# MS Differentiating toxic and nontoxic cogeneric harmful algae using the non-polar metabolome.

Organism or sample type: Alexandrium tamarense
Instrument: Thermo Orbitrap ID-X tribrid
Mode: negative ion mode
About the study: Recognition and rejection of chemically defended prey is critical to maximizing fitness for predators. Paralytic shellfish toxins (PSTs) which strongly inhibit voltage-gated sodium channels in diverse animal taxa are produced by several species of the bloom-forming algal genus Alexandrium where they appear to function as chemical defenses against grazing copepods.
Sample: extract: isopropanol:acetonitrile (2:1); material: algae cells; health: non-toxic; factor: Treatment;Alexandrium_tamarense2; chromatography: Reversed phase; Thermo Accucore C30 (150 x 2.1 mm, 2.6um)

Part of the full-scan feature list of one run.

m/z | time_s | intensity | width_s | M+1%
585.400 | 128 | 8.1e5 | 16 | -
697.453 | 128 | 7.1e5 | 10 | 45
812.941 | 128 | 7.0e5 | 7 | -
641.427 | 128 | 6.8e5 | 18 | -
639.411 | 128 | 6.7e5 | 26 | -
557.405 | 128 | 6.7e5 | 11 | -
859.452 | 128 | 6.1e5 | 6 | 44
683.437 | 128 | 5.8e5 | 15 | -
713.485 | 128 | 5.8e5 | 10 | -
679.443 | 128 | 5.8e5 | 7 | -
501.287 | 128 | 5.7e5 | 3 | -
663.448 | 128 | 5.6e5 | 7 | -
737.485 | 128 | 5.5e5 | 8 | -
685.215 | 128 | 5.5e5 | 3 | -
173.435 | 128 | 5.3e5 | 13 | -
565.374 | 128 | 5.0e5 | 30 | -
353.215 | 128 | 4.8e5 | 4 | -
671.474 | 128 | 4.8e5 | 17 | -
649.432 | 128 | 4.8e5 | 8 | -
677.463 | 128 | 4.3e5 | 15 | -
809.542 | 128 | 4.3e5 | 10 | -
643.479 | 128 | 4.3e5 | 7 | -
727.464 | 128 | 3.8e5 | 12 | -
529.412 | 128 | 3.8e5 | 13 | -
839.553 | 128 | 3.7e5 | 20 | -
629.427 | 128 | 3.6e5 | 23 | -
779.495 | 128 | 3.6e5 | 9 | -
827.553 | 128 | 3.5e5 | 6 | -
385.332 | 128 | 3.2e5 | 8 | -
825.574 | 128 | 2.7e5 | 11 | -
851.589 | 128 | 2.6e5 | 7 | -
735.469 | 128 | 2.6e5 | 8 | -
421.332 | 128 | 1.3e6 | 4 | 35
621.437 | 128 | 1.1e6 | 6 | 36
665.463 | 128 | 1.1e6 | 11 | 40
847.488 | 128 | 1.0e6 | 4 | 52
655.442 | 128 | 1.0e6 | 13 | 53
679.479 | 128 | 9.9e5 | 7 | 41
681.458 | 128 | 9.8e5 | 10 | 43
571.421 | 128 | 8.4e5 | 9 | -
